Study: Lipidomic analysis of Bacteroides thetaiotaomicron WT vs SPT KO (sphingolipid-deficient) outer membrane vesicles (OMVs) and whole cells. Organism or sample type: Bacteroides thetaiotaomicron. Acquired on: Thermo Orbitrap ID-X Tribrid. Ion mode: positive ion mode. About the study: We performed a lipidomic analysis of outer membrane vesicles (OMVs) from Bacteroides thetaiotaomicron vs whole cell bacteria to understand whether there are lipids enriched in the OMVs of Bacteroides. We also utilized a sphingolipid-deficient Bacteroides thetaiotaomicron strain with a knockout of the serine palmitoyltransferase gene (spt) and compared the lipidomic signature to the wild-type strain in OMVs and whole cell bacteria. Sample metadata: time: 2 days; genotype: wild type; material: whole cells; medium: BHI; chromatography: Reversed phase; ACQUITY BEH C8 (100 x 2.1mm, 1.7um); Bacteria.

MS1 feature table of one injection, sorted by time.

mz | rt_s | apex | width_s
802.992 | 452 | 2.8e5 | 6
521.456 | 452 | 1.7e5 | 3
822.467 | 452 | 1.3e5 | 6
505.290 | 452 | 1.3e5 | 3
814.484 | 452 | 1.3e5 | 6
828.514 | 452 | 7.2e4 | 3
918.499 | 452 | 7.1e4 | 4
842.513 | 452 | 1.6e5 | 4
822.538 | 452 | 1.4e5 | 3
719.414 | 452 | 9.4e4 | 4
904.484 | 453 | 2.2e5 | 4
612.496 | 453 | 2.2e5 | 3
590.515 | 453 | 1.9e5 | 3
966.454 | 453 | 1.1e5 | 4
843.461 | 453 | 8.5e4 | 6
605.450 | 453 | 2.3e5 | 3
651.426 | 453 | 2.2e5 | 4
589.461 | 453 | 1.6e5 | 2
723.529 | 453 | 1.3e5 | 10
980.470 | 453 | 1.0e5 | 3
657.443 | 453 | 1.0e5 | 3
551.450 | 453 | 6.9e4 | 5
716.448 | 453 | 2.4e5 | 6
709.549 | 454 | 3.4e5 | 3
738.430 | 454 | 7.3e4 | 4
663.507 | 454 | 6.6e4 | 4
555.402 | 454 | 3.0e5 | 4
702.469 | 454 | 1.0e5 | 4
256.906 | 455 | 8.1e4 | 7
720.481 | 455 | 8.0e4 | 5
732.413 | 455 | 2.0e5 | 6
338.909 | 455 | 1.2e5 | 6
318.876 | 455 | 6.8e4 | 5
564.430 | 456 | 3.0e5 | 3
455.313 | 456 | 3.0e5 | 6
816.365 | 456 | 6.8e4 | 6
474.884 | 456 | 6.6e4 | 4
457.272 | 456 | 1.5e5 | 6
677.523 | 456 | 1.3e5 | 5
452.870 | 456 | 1.3e5 | 6
754.395 | 456 | 1.2e5 | 6
270.921 | 456 | 1.2e5 | 5
468.867 | 456 | 1.1e5 | 5
454.867 | 456 | 1.1e5 | 6
414.895 | 456 | 8.4e4 | 7
282.905 | 456 | 7.8e4 | 8
302.938 | 456 | 6.9e4 | 5
352.925 | 456 | 6.7e4 | 5
583.468 | 456 | 3.4e5 | 4
296.921 | 456 | 1.6e5 | 7
400.880 | 456 | 1.5e5 | 5
859.606 | 456 | 1.5e5 | 4
310.936 | 456 | 1.1e5 | 7
282.204 | 456 | 1.0e5 | 6
324.893 | 456 | 8.8e4 | 7
469.329 | 456 | 8.4e4 | 8
364.908 | 456 | 7.1e4 | 6
482.883 | 456 | 7.0e4 | 5
332.892 | 457 | 1.3e5 | 7
386.864 | 457 | 9.3e4 | 5
406.896 | 457 | 8.5e4 | 4
288.922 | 457 | 8.3e4 | 5
517.317 | 458 | 3.2e5 | 9
860.529 | 458 | 1.1e5 | 3
605.476 | 458 | 9.6e4 | 5
566.448 | 458 | 6.6e4 | 3
584.489 | 458 | 1.6e5 | 3
519.402 | 458 | 1.1e5 | 5
521.258 | 458 | 1.1e5 | 5
579.459 | 458 | 8.7e4 | 3
886.367 | 458 | 8.2e4 | 5
810.382 | 458 | 2.0e5 | 7
818.381 | 458 | 1.9e5 | 4
670.442 | 458 | 1.5e5 | 6
748.412 | 458 | 1.3e5 | 3
694.513 | 458 | 1.1e5 | 2
872.352 | 458 | 8.3e4 | 11
998.652 | 458 | 7.2e4 | 2
695.401 | 459 | 2.5e5 | 3
1337.858 | 459 | 2.4e5 | 3
684.410 | 459 | 2.1e5 | 3
995.643 | 459 | 1.4e5 | 2
1006.134 | 459 | 1.3e5 | 2
1003.126 | 459 | 9.4e4 | 2
998.683 | 459 | 9.0e4 | 2
1010.176 | 459 | 8.8e4 | 3
1349.883 | 459 | 8.3e4 | 3
908.324 | 459 | 8.0e4 | 3
1040.127 | 459 | 7.1e4 | 2
636.411 | 459 | 7.1e4 | 2
726.387 | 459 | 7.0e4 | 2
688.508 | 459 | 4.1e5 | 3
703.470 | 459 | 2.5e5 | 4
1301.980 | 459 | 2.3e5 | 2
984.653 | 459 | 1.8e5 | 2
771.458 | 459 | 1.7e5 | 4
749.476 | 459 | 1.5e5 | 3
778.366 | 459 | 1.5e5 | 3
824.398 | 459 | 1.4e5 | 4
759.385 | 459 | 1.3e5 | 3
681.457 | 459 | 1.3e5 | 3
691.947 | 459 | 1.2e5 | 2
846.353 | 459 | 1.1e5 | 4
749.403 | 459 | 9.0e4 | 2
688.939 | 459 | 7.9e4 | 3
860.369 | 459 | 7.4e4 | 4
1020.664 | 459 | 7.3e4 | 2
710.490 | 459 | 7.1e4 | 2
878.369 | 459 | 7.0e4 | 3
1313.872 | 459 | 6.9e4 | 2
694.502 | 460 | 4.4e5 | 2
686.510 | 460 | 8.1e4 | 8
508.405 | 460 | 4.9e5 | 3
727.539 | 460 | 2.1e5 | 3
564.394 | 460 | 1.3e5 | 3
535.472 | 460 | 1.2e5 | 7
716.484 | 460 | 8.1e4 | 2
718.446 | 461 | 2.2e5 | 3
812.529 | 461 | 1.5e5 | 3
918.499 | 461 | 1.4e5 | 4
856.529 | 461 | 1.2e5 | 7
312.253 | 461 | 1.0e5 | 4
980.470 | 461 | 8.8e4 | 2
523.376 | 461 | 7.4e4 | 2
903.453 | 461 | 1.4e5 | 2
584.500 | 461 | 1.3e5 | 2
824.457 | 461 | 9.7e4 | 2
477.325 | 461 | 9.3e4 | 5
965.423 | 461 | 9.2e4 | 2
828.469 | 461 | 9.1e4 | 2
495.335 | 461 | 9.0e4 | 6
754.979 | 461 | 1.9e5 | 6
817.007 | 461 | 1.4e5 | 2
603.476 | 461 | 1.3e5 | 4
1183.881 | 461 | 8.1e4 | 2
1079.655 | 461 | 7.6e4 | 2
729.958 | 462 | 2.2e5 | 7
1457.904 | 462 | 2.0e5 | 2
1083.193 | 462 | 1.5e5 | 6
1331.916 | 462 | 1.3e5 | 3
750.936 | 462 | 1.3e5 | 5
608.522 | 462 | 1.1e5 | 2
783.456 | 462 | 1.1e5 | 4
762.459 | 462 | 9.4e4 | 2
1059.176 | 462 | 8.9e4 | 5
588.463 | 462 | 8.8e4 | 2
523.366 | 462 | 8.7e4 | 6
379.684 | 462 | 8.2e4 | 6
733.444 | 462 | 7.5e4 | 4
317.214 | 462 | 3.6e5 | 3
756.410 | 462 | 3.2e5 | 10
1161.899 | 462 | 3.1e5 | 4
1061.714 | 462 | 3.0e5 | 4
1003.124 | 462 | 2.9e5 | 2
680.956 | 462 | 2.5e5 | 2
639.494 | 462 | 2.5e5 | 5
674.909 | 462 | 2.4e5 | 3
1375.398 | 462 | 2.3e5 | 3
1308.928 | 462 | 1.8e5 | 3
1367.917 | 462 | 1.8e5 | 4
1006.133 | 462 | 1.7e5 | 3
1068.662 | 462 | 1.6e5 | 6
586.540 | 462 | 1.5e5 | 3
1062.216 | 462 | 1.5e5 | 4
737.402 | 462 | 1.4e5 | 4
243.178 | 462 | 1.4e5 | 3
769.926 | 462 | 1.3e5 | 2
509.351 | 462 | 1.2e5 | 6
781.922 | 462 | 1.2e5 | 5
1076.645 | 462 | 1.1e5 | 6
1257.898 | 462 | 1.1e5 | 4
1384.385 | 462 | 1.1e5 | 4
819.384 | 462 | 1.0e5 | 4
662.480 | 462 | 9.6e4 | 4
1394.369 | 462 | 9.6e4 | 2
1397.379 | 462 | 8.4e4 | 2
1290.887 | 463 | 4.8e5 | 2
669.965 | 463 | 4.0e5 | 3
1046.681 | 463 | 3.6e5 | 5
677.415 | 463 | 3.6e5 | 3
1310.362 | 463 | 3.6e5 | 2
1301.877 | 463 | 3.3e5 | 2
804.365 | 463 | 3.3e5 | 7
1364.909 | 463 | 3.0e5 | 3
1057.672 | 463 | 2.9e5 | 5
987.691 | 463 | 2.5e5 | 2
1304.884 | 463 | 2.5e5 | 2
998.683 | 463 | 2.2e5 | 2
1323.858 | 463 | 2.1e5 | 2
524.504 | 463 | 2.1e5 | 3
1322.958 | 463 | 1.7e5 | 2
708.401 | 463 | 1.6e5 | 4
1306.422 | 463 | 1.6e5 | 2
1073.207 | 463 | 1.6e5 | 4
987.159 | 463 | 1.5e5 | 2
1320.851 | 463 | 1.4e5 | 2
1299.981 | 463 | 1.4e5 | 3
379.249 | 463 | 1.3e5 | 2
1048.186 | 463 | 1.3e5 | 3
356.681 | 463 | 1.3e5 | 7
